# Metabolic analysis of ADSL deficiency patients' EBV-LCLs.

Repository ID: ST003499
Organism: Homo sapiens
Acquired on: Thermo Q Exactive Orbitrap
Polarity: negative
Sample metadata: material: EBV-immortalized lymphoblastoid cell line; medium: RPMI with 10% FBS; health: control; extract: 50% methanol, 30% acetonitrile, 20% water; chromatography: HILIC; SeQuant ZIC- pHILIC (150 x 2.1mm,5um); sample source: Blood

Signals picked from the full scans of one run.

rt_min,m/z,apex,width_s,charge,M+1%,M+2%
2.94,130.051,1.2e6,23,1,6,-
2.96,89.025,3.9e6,11,-,-,-
2.98,91.022,1.9e6,23,-,-,-
3.04,138.020,1.0e6,64,-,-,-
3.04,121.030,9.6e5,29,-,-,-
3.06,89.025,7.0e6,8,-,-,-
3.06,143.108,1.1e6,6,-,-,-
3.08,93.035,4.1e6,54,-,-,-
3.23,160.062,1.5e6,24,1,9,-
3.25,128.035,4.3e6,19,-,-,-
3.27,94.981,6.8e6,19,1,1,-
3.27,87.045,1.5e6,23,-,-,-
3.30,121.030,9.7e5,9,-,-,-
3.32,181.051,3.7e6,21,1,10,-
3.34,89.024,6.1e7,5,1,3,3
3.34,172.958,2.1e6,62,-,-,-
3.34,187.042,1.3e6,19,1,7,-
3.46,89.024,5.9e7,13,-,-,-
3.53,87.045,1.4e6,15,-,-,-
3.55,90.028,1.7e6,14,-,-,-
3.59,91.022,1.9e6,8,-,-,-
3.61,89.025,4.0e7,8,-,-,-
3.61,146.966,1.3e6,19,-,-,-
3.65,94.981,6.6e6,13,-,-,-
3.65,93.035,3.7e6,6,-,-,-
3.67,164.072,3.9e6,15,1,10,-
3.67,91.022,1.9e6,13,-,-,-
3.69,306.058,1.4e6,13,1,11,-
3.76,143.108,1.3e6,31,-,-,-
3.80,87.045,1.4e6,9,-,-,-
3.84,237.092,9.1e6,28,1,9,4
3.90,91.022,1.9e6,6,-,-,-
3.93,87.045,1.5e6,10,-,-,-
3.99,128.035,9.5e7,29,1,0,1
4.01,217.083,1.8e6,28,1,11,-
4.01,143.108,1.3e6,30,-,-,-
4.03,129.039,5.3e6,29,1,2,1
4.14,302.001,1.5e6,29,-,-,-
4.14,150.017,1.4e6,32,-,-,-
4.14,121.030,9.6e5,63,-,-,-
4.18,87.045,1.4e6,14,-,-,-
4.26,91.022,1.8e6,22,-,-,-
4.26,87.045,1.4e6,9,-,-,-
4.31,94.981,6.8e6,30,-,-,-
4.31,93.035,3.8e6,38,-,-,-
4.31,143.108,1.3e6,10,-,-,-
4.35,146.046,1.2e7,29,-,-,-
4.41,138.020,9.5e5,24,-,-,-
4.60,87.045,1.4e6,13,-,-,-
4.69,130.087,1.3e7,43,1,6,-
4.71,94.981,7.3e6,23,-,-,-
4.71,91.022,1.8e6,14,-,-,-
4.75,121.030,9.5e5,20,-,-,-
4.81,91.022,1.8e6,6,-,-,-
4.83,94.981,7.4e6,6,-,-,-
4.83,138.020,9.4e5,6,-,-,-
4.90,148.044,2.2e6,16,1,6,-
4.92,93.035,3.9e6,5,-,-,-
4.94,91.022,1.8e6,18,-,-,-
4.94,138.020,9.6e5,8,-,-,-
4.96,87.045,1.4e6,13,-,-,-
5.04,94.981,7.9e6,10,1,1,-
5.19,91.022,1.8e6,8,-,-,-
5.23,87.045,1.3e6,6,-,-,-
5.25,94.981,8.2e6,13,-,-,-
5.25,151.026,2.2e6,23,1,6,-
5.32,93.035,3.5e6,11,-,-,-
5.49,172.958,2.9e6,111,-,-,-
5.53,166.054,3.3e6,5,-,-,-
5.53,91.022,1.8e6,20,-,-,-
5.55,93.035,3.7e6,6,-,-,-
5.57,87.045,1.4e6,20,-,-,-
5.66,166.054,3.4e6,15,-,-,-
5.66,91.022,1.8e6,13,-,-,-
5.66,87.045,1.4e6,13,-,-,-
5.78,94.981,7.7e6,5,-,-,-
5.83,143.108,1.2e6,11,-,-,-
5.89,87.045,1.4e6,13,-,-,-
5.91,166.054,3.2e6,13,-,-,-
5.97,116.072,3.4e6,24,1,6,-
6.04,143.108,1.2e6,25,-,-,-
6.08,124.122,2.1e7,23,1,5,1
6.10,123.902,1.4e6,19,-,-,-
6.14,166.054,3.2e6,13,-,-,-
6.14,138.020,9.7e5,81,-,-,-
6.18,87.045,1.4e6,20,-,-,-
6.20,93.035,3.6e6,20,-,-,-
6.20,91.022,1.8e6,20,-,-,-
6.35,143.108,1.2e6,25,-,-,-
6.41,187.038,9.6e5,18,1,6,32
6.43,171.832,2.0e6,26,-,-,-
6.50,169.834,4.0e6,26,1,1,-
6.50,167.837,3.3e6,29,-,-,-
6.50,91.022,1.6e6,10,-,-,-
6.52,114.056,1.8e7,23,1,6,1
6.52,96.970,1.7e7,5,-,-,-
6.52,94.981,5.5e6,10,-,-,-
6.52,134.895,4.2e6,23,-,-,-
6.52,93.035,3.1e6,10,-,-,-
6.52,136.892,1.3e6,35,-,-,-
6.54,132.868,5.4e6,47,-,-,-
6.54,170.833,2.7e6,33,-,-,-
6.54,168.836,1.8e6,30,-,-,-
6.54,172.830,1.5e6,31,-,-,-
6.54,87.045,1.2e6,10,-,-,-
6.56,134.865,3.8e6,47,-,-,-
6.56,136.863,1.5e6,48,-,-,-
6.60,96.970,2.3e7,6,-,-,-
6.60,92.928,2.0e6,11,-,-,-
6.60,94.925,1.6e6,11,-,-,-
6.64,134.895,3.9e6,6,-,-,-
6.69,135.030,1.5e7,38,1,4,1
6.69,93.035,2.8e6,5,-,-,-
6.69,94.925,1.9e6,5,-,-,-
6.71,94.981,5.0e6,11,-,-,-
6.77,208.935,1.4e7,14,-,-,-
6.77,210.932,6.0e6,14,-,-,-
6.79,96.970,3.1e7,13,-,-,-
6.79,94.925,3.0e6,6,-,-,-
6.79,209.934,1.5e6,14,1,13,37
6.79,288.909,1.2e6,13,-,-,-
6.81,286.912,2.8e6,14,-,-,-
6.83,232.925,1.1e6,14,-,-,-
6.85,94.981,4.3e6,13,-,-,-
6.89,98.967,1.1e7,5,-,-,-
6.89,92.928,5.0e6,6,-,-,-
6.96,92.928,5.4e6,9,-,-,-
6.96,94.925,3.8e6,13,-,-,-
7.08,98.967,1.4e7,11,-,-,-
7.17,96.970,3.7e7,11,-,-,-
7.17,246.057,1.8e6,49,-,-,-
7.19,94.925,3.6e6,16,-,-,-
7.21,128.035,2.2e6,23,1,6,-
7.23,96.970,3.5e7,5,1,1,38
7.27,156.043,1.4e6,8,1,4,31
7.29,208.935,9.6e6,8,-,-,-
7.29,210.932,4.0e6,8,-,-,-
7.29,89.025,2.8e6,173,-,-,-
7.29,286.912,1.9e6,9,-,-,-
7.29,209.934,9.4e5,6,1,7,38
7.31,215.033,1.3e7,8,1,6,34
7.31,130.957,9.5e5,8,-,-,-
7.33,94.981,6.3e6,20,-,-,-
7.33,287.052,3.7e6,11,1,11,2
7.33,136.892,1.1e6,11,-,-,-
7.36,169.834,5.2e6,8,-,-,-
7.36,167.837,3.9e6,9,-,-,-
7.36,170.833,3.9e6,9,-,-,-
7.36,168.836,2.5e6,9,-,-,-
7.36,171.832,2.5e6,8,-,-,-
7.36,172.830,2.2e6,9,-,-,-
7.36,87.045,1.5e6,20,-,-,-
7.38,115.077,2.2e6,204,-,-,-
7.38,138.020,9.3e5,65,-,-,-
7.40,93.035,3.6e6,18,-,-,-
7.40,91.022,1.8e6,6,1,4,-
7.42,94.981,7.2e6,5,-,-,-
7.42,180.067,2.9e6,16,1,9,-
7.42,121.030,1.0e6,155,-,-,-
7.48,93.035,4.1e6,10,-,-,-
7.48,101.061,2.8e6,173,-,-,-
7.48,143.108,1.4e6,68,-,-,-
7.50,94.981,7.7e6,5,1,1,-
7.50,91.022,2.0e6,40,-,-,-
7.50,87.045,1.5e6,19,-,-,-
7.50,138.020,9.7e5,75,1,10,-
7.61,94.981,8.5e6,6,-,-,-
7.61,135.030,2.3e6,25,-,-,-
7.75,87.045,1.5e6,28,-,-,-
7.80,167.021,1.1e6,16,1,6,-
7.90,165.041,1.6e6,33,1,5,-
7.92,166.054,3.3e6,40,-,-,-
8.03,102.056,1.3e6,37,-,-,-
8.07,93.035,3.7e6,37,-,-,-
8.07,217.049,1.1e6,32,1,7,36
8.11,94.981,9.0e6,18,-,-,-
8.11,164.039,1.3e6,18,-,-,-
8.13,87.045,1.4e6,9,-,-,-
8.20,123.902,1.3e6,62,-,-,-
8.20,96.970,1.3e6,10,-,-,-
8.24,166.054,3.6e6,18,-,-,-
8.26,93.035,3.6e6,14,-,-,-
8.26,181.072,3.4e6,34,1,7,-
8.28,91.022,1.9e6,16,-,-,-
8.32,166.054,3.7e6,6,-,-,-
8.32,245.043,3.5e6,18,1,7,2
8.43,100.986,2.0e6,115,-,-,-
8.43,96.970,1.3e6,53,-,-,-
8.45,166.054,3.9e6,8,-,-,-
8.45,87.045,1.4e6,8,-,-,-
8.49,172.958,3.9e6,91,-,-,-
8.53,94.981,9.2e6,44,-,-,-
8.58,87.045,1.4e6,13,-,-,-
8.60,91.022,1.8e6,19,-,-,-
8.62,166.054,3.8e6,11,-,-,-
8.62,93.035,3.6e6,19,-,-,-
8.64,84.009,9.7e5,10,-,-,-
8.72,166.054,3.8e6,10,-,-,-
8.77,195.051,5.2e6,25,1,7,-
8.77,87.045,1.4e6,8,-,-,-
8.89,121.030,1.0e6,92,-,-,-
8.93,166.054,3.7e6,8,-,-,-
9.04,292.017,1.3e6,15,-,-,-
9.04,102.056,1.1e6,53,-,-,-
9.06,298.115,2.0e6,15,1,12,3
9.08,118.051,1.4e7,16,1,5,1
9.08,87.045,1.4e6,16,-,-,-
9.12,121.030,1.0e6,62,-,-,-
9.12,138.020,9.8e5,39,-,-,-
9.14,143.108,1.2e6,8,-,-,-
9.23,143.108,1.3e6,7,-,-,-
9.23,102.056,1.1e6,12,-,-,-
9.25,91.022,1.8e6,39,-,-,-
9.25,249.022,1.5e6,11,1,5,10
9.25,87.045,1.4e6,13,-,-,-
9.27,124.007,6.9e7,16,1,0,4
9.27,125.011,1.5e6,18,-,-,-
9.29,297.973,2.1e6,18,-,-,-
9.31,93.035,3.6e6,43,-,-,-
9.31,271.004,2.4e6,18,1,4,9
9.31,304.071,1.0e6,21,1,9,-
9.37,91.022,1.8e6,10,-,-,-
9.39,143.108,1.3e6,18,-,-,-
9.42,166.054,3.7e6,44,-,-,-
9.42,87.045,1.4e6,5,-,-,-
9.46,94.981,8.9e6,10,-,-,-
9.48,131.054,1.2e6,13,1,8,-
9.48,102.056,1.2e6,13,-,-,-
9.48,128.035,9.4e5,29,-,-,-
9.50,130.051,2.0e7,14,1,0,-
9.50,88.040,1.3e6,9,-,-,-
9.52,310.115,1.6e6,11,1,12,-
9.52,87.045,1.4e6,20,-,-,-
9.54,93.035,3.8e6,18,-,-,-
9.54,91.022,1.9e6,16,-,-,-
9.58,114.056,1.3e6,35,-,-,-
9.60,88.040,3.9e6,5,1,3,-
9.67,88.040,4.1e6,8,1,3,-
9.69,94.981,1.1e7,18,-,-,-
9.69,172.958,4.6e6,39,-,-,-
9.71,154.062,5.2e6,21,1,7,-
9.75,171.006,1.4e6,14,1,4,-
9.75,96.970,1.2e6,31,-,-,-
9.77,318.096,2.5e6,14,1,11,3
9.77,194.906,9.8e5,40,-,-,-
9.81,93.035,3.6e6,13,-,-,-
9.81,166.054,3.5e6,16,-,-,-
9.83,91.022,1.7e6,6,-,-,-
9.83,87.045,1.4e6,19,-,-,-
9.83,143.108,1.1e6,19,-,-,-
9.88,96.970,1.2e6,14,-,-,-
9.90,108.013,1.2e6,14,-,-,-
9.90,84.009,9.9e5,15,-,-,-
9.92,100.986,2.2e6,58,-,-,-
9.94,91.022,1.7e6,6,-,-,-
9.98,102.056,1.2e6,35,-,-,-
10.09,319.027,1.5e6,26,-,-,-
10.11,93.035,3.7e6,9,-,-,-
10.13,87.045,1.5e6,10,1,7,-
10.15,91.022,2.0e6,21,-,-,-
10.15,89.024,1.4e6,9,-,-,-
10.17,93.035,3.8e6,9,-,-,-
10.17,102.056,1.4e6,10,-,-,-
10.17,138.020,9.7e5,99,-,-,-
10.19,127.051,7.3e6,14,1,5,-
10.19,313.113,7.1e6,14,1,12,-
10.19,167.044,5.5e6,16,-,-,-
10.19,128.035,4.1e6,15,-,-,-
10.19,291.131,3.5e6,11,1,11,-
10.19,481.165,1.2e6,13,1,19,-
10.21,145.062,2.1e8,15,1,0,1
10.21,146.065,1.2e7,15,1,2,1
10.21,146.059,1.7e6,14,1,3,-
10.21,123.902,1.4e6,111,-,-,-
10.23,101.061,2.5e6,23,-,-,-
10.23,114.020,1.5e6,6,1,6,-
10.23,96.970,1.1e6,15,-,-,-
10.27,113.036,3.1e6,14,1,5,-
10.27,299.098,2.7e6,14,1,8,-
10.27,277.115,1.0e6,13,1,12,-
10.30,131.046,3.4e7,14,1,4,1
10.32,121.030,1.1e6,38,-,-,-
10.36,87.045,1.4e6,35,-,-,-
10.38,93.035,3.5e6,16,-,-,-
10.38,116.929,1.7e6,5,-,-,-
10.40,166.054,3.0e6,81,-,-,-
10.40,100.986,2.2e6,25,-,-,-
10.49,74.025,5.8e6,4,-,-,-
10.49,89.025,1.3e6,8,-,-,-
10.51,172.958,5.8e6,10,-,-,-
10.53,94.981,1.6e7,18,-,-,-
10.53,169.098,1.6e6,15,1,8,-
10.53,170.997,1.1e6,35,-,-,-
10.53,147.030,9.5e5,43,-,-,-
10.55,278.001,1.1e6,6,-,-,-
10.57,104.035,1.2e7,10,1,4,-
10.57,161.046,5.6e6,11,1,6,-
10.57,346.056,2.5e6,14,1,14,-
10.59,218.067,1.4e7,9,1,8,-
10.59,194.906,5.6e6,5,-,-,-
10.59,116.929,2.9e6,5,-,-,-
10.59,115.921,1.6e6,5,-,-,-
10.59,143.108,1.3e6,33,-,-,-
10.61,101.061,2.6e6,12,-,-,-
10.61,152.535,2.0e6,12,-,-,-
10.61,100.986,1.6e6,11,-,-,-
10.63,306.077,1.6e8,11,1,10,4
10.63,74.025,5.4e7,6,1,2,-
10.63,613.161,1.0e6,6,1,25,-
10.63,272.089,9.9e5,12,-,-,-
10.65,74.025,5.3e7,11,1,2,1
10.65,93.035,3.4e6,11,-,-,-
10.65,328.059,2.0e6,14,1,12,-
10.67,146.046,4.8e8,6,1,6,1
10.69,128.035,2.8e7,12,1,6,1
10.69,102.056,2.6e7,14,1,5,-
10.71,146.040,3.2e6,11,-,-,-
10.71,146.064,2.6e6,9,-,-,-
10.71,147.043,1.8e6,12,-,-,-
10.71,146.026,1.6e6,10,-,-,-
10.71,146.031,1.4e6,9,-,-,-
10.73,188.056,1.0e7,10,1,8,-
10.73,168.028,6.0e6,15,1,4,-
10.73,315.081,4.2e6,12,1,11,-
10.73,662.103,3.0e6,16,1,27,-
10.73,115.077,2.0e6,10,-,-,-
10.73,89.024,1.5e6,15,-,-,-
10.73,146.037,1.2e6,16,-,-,-
10.73,146.057,1.0e6,9,-,-,-
10.76,175.025,1.3e6,11,-,-,-
10.78,540.054,1.1e6,15,1,20,-
10.78,231.062,1.0e6,9,-,-,-
10.80,84.009,1.1e6,21,-,-,-
10.80,337.063,1.0e6,14,-,-,-
10.82,93.035,3.5e6,8,-,-,-
10.82,204.051,1.6e6,9,1,7,-
10.82,147.030,1.1e6,11,-,-,-
10.84,94.981,9.7e6,13,-,-,-
10.84,121.030,1.2e6,44,-,-,-
10.86,214.049,4.1e6,11,1,5,-
10.86,100.986,2.3e6,18,-,-,-
10.86,115.077,1.9e6,16,-,-,-
10.86,89.025,1.5e6,11,-,-,-
10.86,114.056,1.2e6,9,1,6,-
10.86,84.009,1.2e6,21,-,-,-
10.88,172.958,2.0e6,4,-,-,-
10.88,165.019,1.2e6,112,1,9,-
10.92,172.958,3.0e6,5,-,-,-
10.94,94.981,1.1e7,16,-,-,-
10.94,91.022,1.8e6,5,-,-,-
10.99,143.108,1.1e6,8,-,-,-
11.01,194.906,3.5e6,5,-,-,-
11.01,93.035,3.5e6,21,-,-,-
11.01,116.929,1.8e6,5,-,-,-
11.03,154.012,2.2e6,11,1,5,-
11.03,287.050,1.7e6,9,1,8,-
11.05,132.030,1.0e8,14,1,0,1
11.05,133.034,4.5e6,14,-,-,-
11.05,88.040,2.6e6,14,1,5,-
11.05,115.004,1.4e6,5,1,5,-
11.05,191.020,1.0e6,8,-,-,-
11.07,174.041,1.4e7,9,1,6,1
11.09,143.108,1.1e6,7,1,11,-
11.11,101.061,2.4e6,49,-,-,-
11.11,78.959,1.0e6,12,-,-,-
11.11,154.027,1.0e6,15,-,-,-
11.13,244.059,1.8e7,11,1,6,2
11.13,96.970,1.1e7,12,-,-,-
11.13,182.059,8.3e6,12,1,6,-
11.13,89.025,1.4e6,33,-,-,-
11.13,122.985,1.2e6,12,1,2,-
11.13,152.012,1.2e6,11,1,5,-
11.13,228.064,1.0e6,14,1,5,-
11.17,94.981,9.6e6,4,-,-,-
11.17,114.056,9.7e5,21,-,-,-
11.19,84.009,1.2e6,9,-,-,-
11.22,87.045,1.3e6,20,-,-,-
11.22,143.108,1.1e6,13,-,-,-
11.24,169.098,1.5e6,20,1,9,-
11.24,145.062,9.5e5,15,1,7,5
11.28,93.035,3.2e6,13,-,-,-
11.32,94.981,1.1e7,9,-,-,-
11.32,341.109,2.2e6,11,1,13,3
11.32,122.025,1.1e6,6,1,7,-
11.34,166.015,2.4e6,10,1,8,-
11.34,84.009,1.1e6,5,-,-,-
11.40,91.022,1.7e6,5,-,-,-
11.43,172.958,5.2e6,22,-,-,-
11.45,94.981,1.1e7,5,-,-,-
11.45,100.986,2.5e6,57,-,-,-
11.47,194.906,2.2e6,15,-,-,-
11.47,143.108,1.1e6,23,-,-,-
11.49,117.019,8.8e6,10,1,5,1
11.55,147.030,8.5e6,10,1,6,1
11.55,87.045,1.2e6,18,-,-,-
11.57,129.019,1.1e6,10,1,7,-
11.62,84.009,1.2e6,19,-,-,-
11.64,179.056,3.3e7,15,1,6,1
11.64,359.120,1.9e6,11,1,14,4
11.64,161.046,1.0e6,15,-,-,-
